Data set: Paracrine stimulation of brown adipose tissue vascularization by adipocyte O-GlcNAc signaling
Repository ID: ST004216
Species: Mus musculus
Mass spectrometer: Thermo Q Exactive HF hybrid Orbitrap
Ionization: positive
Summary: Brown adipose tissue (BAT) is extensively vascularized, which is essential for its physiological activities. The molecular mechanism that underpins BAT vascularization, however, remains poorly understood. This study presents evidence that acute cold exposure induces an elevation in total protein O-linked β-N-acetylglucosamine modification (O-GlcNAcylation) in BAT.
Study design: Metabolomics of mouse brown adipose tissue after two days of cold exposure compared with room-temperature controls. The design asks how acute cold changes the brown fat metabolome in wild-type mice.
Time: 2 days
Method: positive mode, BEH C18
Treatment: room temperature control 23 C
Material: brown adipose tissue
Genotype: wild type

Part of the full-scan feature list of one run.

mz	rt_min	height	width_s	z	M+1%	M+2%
499.2754	10.29	2.8e6	3	1	31	-
494.3200	10.29	2.4e6	3	1	27	-
477.2933	10.29	1.1e6	3	1	38	-
522.3514	10.29	5.2e5	2	-	-	-
814.6277	10.29	4.0e5	2	-	-	-
836.6088	10.29	3.7e5	2	-	-	-
419.3157	10.29	3.3e5	8	-	-	-
104.0707	10.29	3.1e5	57	-	-	-
697.6580	10.30	2.3e6	3	1	48	12
376.2975	10.30	1.7e6	4	1	24	8
84.5840	10.30	1.1e6	3	-	-	-
84.5848	10.30	7.3e5	3	-	-	-
90.0795	10.30	5.7e5	3	-	-	-
90.0804	10.30	3.9e5	3	-	-	-
369.3839	10.30	3.9e5	3	-	-	-
128.0707	10.30	3.5e5	16	-	-	-
357.3152	10.30	3.4e5	2	-	-	-
383.3995	10.31	2.7e6	3	1	29	-
206.1389	10.31	1.7e6	190	-	-	-
422.2942	10.31	1.5e6	3	1	26	-
349.2413	10.31	1.2e6	3	1	22	-
365.2136	10.31	1.1e6	3	1	19	-
188.6482	10.31	8.1e5	4	2	22	-
438.2665	10.31	7.4e5	3	-	-	-
344.3497	10.31	7.1e5	3	-	-	-
619.6138	10.31	7.0e5	3	1	46	-
321.3151	10.31	7.0e5	3	-	-	-
226.6744	10.31	4.7e5	3	-	-	-
364.2166	10.31	4.1e5	2	-	-	-
437.2695	10.31	3.4e5	3	-	-	-
406.3167	10.31	3.0e5	3	-	-	-
250.1187	10.32	3.0e5	199	-	-	-
409.3289	10.34	9.5e5	2	-	-	-
125.9864	10.34	9.4e5	2	-	-	-
379.3182	10.37	4.6e5	3	-	-	-
133.0348	10.38	4.1e6	33	-	-	-
74.0682	10.38	1.7e6	227	-	-	-
88.0216	10.38	3.2e5	127	-	-	-
161.0123	10.43	4.1e6	10	-	-	-
101.0085	10.45	4.1e6	25	-	-	-
320.2349	10.45	3.6e5	18	-	-	-
125.9864	10.48	1.0e6	8	-	-	-
670.4686	10.49	5.7e5	3	1	42	-
134.9966	10.52	1.4e6	25	-	-	-
157.0838	10.52	7.3e5	157	-	-	-
207.1593	10.53	4.1e6	6	-	-	-
125.9864	10.53	1.0e6	3	-	-	-
536.1664	10.56	3.9e5	3	-	-	-
131.9616	10.57	4.5e6	27	-	-	-
172.0946	10.57	3.6e6	47	-	-	-
125.9864	10.57	1.1e6	3	-	-	-
255.2683	10.57	4.3e5	4	-	-	-
161.0123	10.58	4.6e6	15	-	-	-
100.1122	10.58	2.6e6	38	-	-	-
131.9616	10.61	4.2e6	3	-	-	-
125.9864	10.61	1.0e6	8	-	-	-
340.3573	10.62	2.5e6	3	1	20	-
140.9619	10.62	2.5e6	37	-	-	-
362.3393	10.62	1.3e6	3	1	24	-
366.3729	10.65	2.8e6	2	1	23	-
388.3550	10.65	1.7e6	3	1	25	-
140.9619	10.67	2.4e6	3	-	-	-
131.9616	10.68	4.4e6	3	-	-	-
134.9966	10.69	1.3e6	6	-	-	-
593.5987	10.72	4.4e5	6	1	51	-
131.9616	10.73	4.6e6	6	-	-	-
133.0348	10.73	4.1e6	9	-	-	-
615.5799	10.73	5.4e5	6	1	41	-
101.0085	10.74	4.2e6	21	-	-	-
163.1331	10.79	6.2e5	183	-	-	-
161.0123	10.80	4.6e6	9	-	-	-
101.0085	10.82	4.4e6	3	-	-	-
125.9864	10.82	1.1e6	15	-	-	-
131.9616	10.85	4.8e6	3	-	-	-
133.0348	10.85	3.8e6	3	-	-	-
698.4991	10.85	3.6e5	3	1	42	-
172.0946	10.86	3.5e6	32	-	-	-
762.5067	10.93	3.7e5	3	-	-	-
161.0123	10.96	4.5e6	6	-	-	-
434.7621	11.00	8.3e5	3	2	41	-
830.5704	11.00	7.8e5	4	1	52	16
730.5386	11.00	4.2e5	3	1	48	-
384.7463	11.00	3.6e5	3	2	42	-
852.5513	11.00	3.5e5	3	1	49	-
442.7481	11.00	3.3e5	3	-	-	-
788.5227	11.05	6.7e5	3	1	46	-
413.7385	11.05	5.6e5	3	2	56	-
756.5534	11.05	1.1e6	3	1	44	-
397.7541	11.05	6.0e5	4	2	48	-
283.2995	11.06	4.6e5	3	-	-	-
125.9864	11.07	1.1e6	10	-	-	-
806.5699	11.09	5.5e5	3	1	51	-
422.7620	11.09	4.7e5	3	2	50	-
376.7306	11.09	3.3e5	3	2	23	-
228.1208	11.10	4.6e5	154	-	-	-
780.5540	11.10	3.5e5	3	1	47	-
200.0896	11.12	3.0e5	94	-	-	-
133.0348	11.13	4.3e6	18	-	-	-
207.1593	11.13	4.1e6	48	-	-	-
134.9966	11.13	1.5e6	25	-	-	-
128.0708	11.14	3.7e5	63	-	-	-
134.9966	11.16	1.3e6	3	-	-	-
125.9864	11.16	1.0e6	2	-	-	-
782.5694	11.17	4.2e6	3	1	47	13
410.7620	11.17	2.3e6	4	2	48	-
804.5518	11.17	1.7e6	3	1	44	9
418.7479	11.18	6.7e5	4	2	51	-
418.2497	11.18	4.2e5	4	-	-	-
402.7732	11.18	4.0e5	4	2	54	-
101.0085	11.20	4.5e6	36	-	-	-
389.7384	11.22	3.7e5	3	-	-	-
740.5231	11.22	3.4e5	3	-	-	-
161.0123	11.24	4.8e6	17	-	-	-
131.9616	11.25	4.9e6	36	-	-	-
643.2860	11.25	3.1e5	29	1	28	-
134.9966	11.26	1.5e6	13	-	-	-
125.9864	11.27	9.8e5	12	-	-	-
141.0888	11.27	4.8e5	171	-	-	-
161.0123	11.28	5.0e6	12	-	-	-
422.7620	11.30	1.3e6	3	2	56	-
806.5698	11.31	1.8e6	3	1	47	12
828.5521	11.31	8.2e5	3	1	47	-
703.5751	11.31	6.1e5	3	1	37	-
371.2645	11.31	4.8e5	4	2	59	-
430.7481	11.31	4.3e5	3	2	49	-
764.5223	11.34	1.6e6	3	1	40	12
401.7385	11.34	1.2e6	4	2	48	-
409.7244	11.34	3.6e5	3	2	38	-
786.5044	11.34	3.6e5	4	1	51	-
663.4542	11.36	2.8e6	3	1	46	12
685.4354	11.36	1.8e6	4	1	45	10
680.4802	11.36	4.1e5	4	1	49	-
732.5542	11.37	1.1e6	3	1	37	10
385.7541	11.37	4.6e5	3	2	54	-
708.5119	11.37	2.9e5	4	1	60	-
125.9864	11.39	8.6e5	3	-	-	-
790.5383	11.40	1.3e6	4	1	46	12
812.5206	11.40	3.6e5	3	1	46	-
128.0707	11.40	3.3e5	12	-	-	-
422.7323	11.40	3.1e5	4	2	58	-
782.5694	11.41	2.2e6	3	1	49	14
414.7463	11.41	1.1e6	4	2	48	-
804.5518	11.41	8.2e5	3	1	43	-
410.7620	11.42	9.6e5	4	2	38	-
418.7482	11.42	3.1e5	3	2	48	-
740.5233	11.46	4.9e5	3	1	43	-
389.7384	11.46	4.6e5	3	-	-	-
125.9864	11.48	8.8e5	5	-	-	-
808.5855	11.48	4.7e5	4	1	68	-
207.1593	11.49	4.2e6	6	-	-	-
369.3516	11.49	4.5e5	4	1	30	-
134.9966	11.50	1.5e6	13	-	-	-
406.2496	11.50	9.0e5	4	-	-	-
398.7619	11.51	4.4e6	4	2	46	-
133.0348	11.51	4.4e6	29	-	-	-
780.5512	11.51	3.0e6	5	1	44	11
406.7478	11.51	1.3e6	4	2	50	-
390.7731	11.51	7.5e5	4	2	55	-
84.2840	11.51	4.2e5	3	-	-	-
777.5432	11.51	4.1e5	3	2	87	-
766.5377	11.53	4.1e5	4	1	46	-
402.7461	11.54	3.0e5	4	2	58	-
716.5227	11.56	5.2e5	4	1	39	-
377.7384	11.57	3.0e5	3	-	-	-
411.7697	11.58	1.9e6	4	2	46	-
419.7559	11.58	5.3e5	4	2	53	-
419.2576	11.58	3.3e5	4	-	-	-
131.9616	11.58	4.8e6	5	-	-	-
784.5849	11.58	4.5e6	4	1	48	12
806.5674	11.58	1.8e6	4	1	43	10
748.5270	11.58	8.1e5	3	1	44	-
403.7809	11.58	4.2e5	3	2	57	-
393.7409	11.59	6.4e5	3	2	42	-
742.5388	11.62	1.1e6	3	1	40	-
390.7463	11.62	7.6e5	4	2	49	-
131.9616	11.63	4.8e6	2	-	-	-
141.9588	11.65	5.0e6	18	-	-	-
125.9864	11.65	1.0e6	12	-	-	-
133.0348	11.69	5.1e6	16	-	-	-
207.1593	11.69	4.2e6	55	-	-	-
134.9966	11.69	1.8e6	6	-	-	-
128.0708	11.69	3.8e5	38	-	-	-
101.0085	11.70	4.7e6	3	-	-	-
278.2454	11.70	4.2e5	35	-	-	-
173.0787	11.71	1.1e6	163	-	-	-
408.3085	11.71	3.5e5	34	1	27	-
304.2610	11.72	2.1e6	35	1	20	-
360.3237	11.72	9.3e5	34	1	28	-
352.2458	11.72	7.6e5	34	-	-	-
724.5279	11.72	5.5e5	4	1	43	-
381.7410	11.72	4.7e5	4	2	41	-
171.0994	11.72	3.5e5	160	-	-	-
102.0996	11.73	1.0e6	190	-	-	-
125.9864	11.73	9.7e5	17	-	-	-
183.1359	11.73	4.4e5	159	-	-	-
98.0966	11.73	4.3e5	172	-	-	-
101.0085	11.74	4.7e6	3	-	-	-
194.1155	11.74	3.6e5	24	-	-	-
134.9966	11.75	1.6e6	16	-	-	-
116.1072	11.75	7.9e5	171	-	-	-
